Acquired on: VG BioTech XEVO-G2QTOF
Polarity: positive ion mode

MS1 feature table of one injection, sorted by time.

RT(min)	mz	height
1.76	215.105	8.1e2
1.76	98.061	6.4e2
1.76	796.161	6.3e2
1.76	178.038	4.5e2
1.76	129.061	7.2e2
1.76	930.025	4.0e2
1.76	927.988	3.3e2
1.76	241.152	3.7e2
1.77	270.098	7.8e2
1.77	118.070	3.9e2
1.77	928.018	5.0e2
1.77	412.019	6.5e2
1.77	249.966	5.0e2
1.77	227.104	3.3e2
1.77	252.993	3.4e2
1.78	215.102	4.4e2
1.78	795.154	4.0e2
1.78	129.063	3.5e2
1.78	285.944	3.4e2
1.78	312.131	4.6e2
1.79	332.133	7.5e2
1.79	164.072	4.3e2
1.79	359.109	3.9e2
1.80	619.128	5.3e2
1.80	163.127	3.6e2
1.81	241.156	5.7e2
1.81	124.048	3.9e2
1.82	154.967	3.4e2
1.83	127.040	7.9e2
1.83	166.073	6.2e2
1.83	424.066	5.6e2
1.83	185.962	3.4e2
1.83	145.051	8.0e2
1.83	471.114	6.0e2
1.83	309.027	5.2e2
1.83	257.002	4.3e2
1.83	85.029	5.4e2
1.83	163.061	4.1e2
1.84	424.071	6.4e2
1.84	256.999	5.9e2
1.84	291.108	4.4e2
1.85	241.158	6.4e2
1.85	470.116	6.0e2
1.85	221.093	4.0e2
1.85	113.965	7.8e2
1.85	405.146	4.4e2
1.86	89.508	3.6e2
1.86	233.114	8.2e2
1.86	268.107	5.5e2
1.87	111.022	4.2e2
1.88	447.205	4.9e2
1.88	182.987	3.7e2
1.90	158.004	3.4e2
1.92	130.968	7.4e2
1.92	182.985	5.4e2
1.93	299.115	3.4e2
1.93	110.021	4.2e2
1.94	373.120	3.5e2
1.94	87.101	8.0e2
1.94	241.156	3.4e2
1.94	137.064	6.4e2
1.95	134.106	4.4e2
1.95	299.114	4.1e2
1.95	447.204	3.8e2
1.96	425.026	4.2e2
1.96	216.138	3.6e2
1.97	113.963	4.7e2
1.97	216.142	4.4e2
1.98	182.986	6.7e2
1.99	158.002	3.5e2
2.00	210.063	4.9e2
2.02	171.150	3.4e2
2.02	181.090	3.7e2
2.03	184.987	3.9e2
2.03	156.968	3.8e2
2.03	342.144	4.1e2
2.03	229.156	4.0e2
2.04	215.141	5.5e2
2.04	195.069	4.7e2
2.05	171.993	3.7e2
2.05	113.965	8.0e2
2.06	175.086	3.4e2
2.06	89.506	3.4e2
2.06	124.040	3.3e2
2.07	203.081	5.1e2
2.07	96.962	4.8e2
2.07	213.126	3.4e2
2.08	306.041	5.0e2
2.08	154.992	3.8e2
2.09	145.051	4.0e2
2.11	159.965	4.0e2
2.12	233.983	4.7e2
2.12	127.039	3.6e2
2.13	287.114	5.2e2
2.13	112.021	4.2e2
2.13	89.508	4.2e2
2.14	113.964	7.9e2
2.14	199.988	3.4e2
2.15	154.995	3.5e2
2.15	171.993	3.4e2
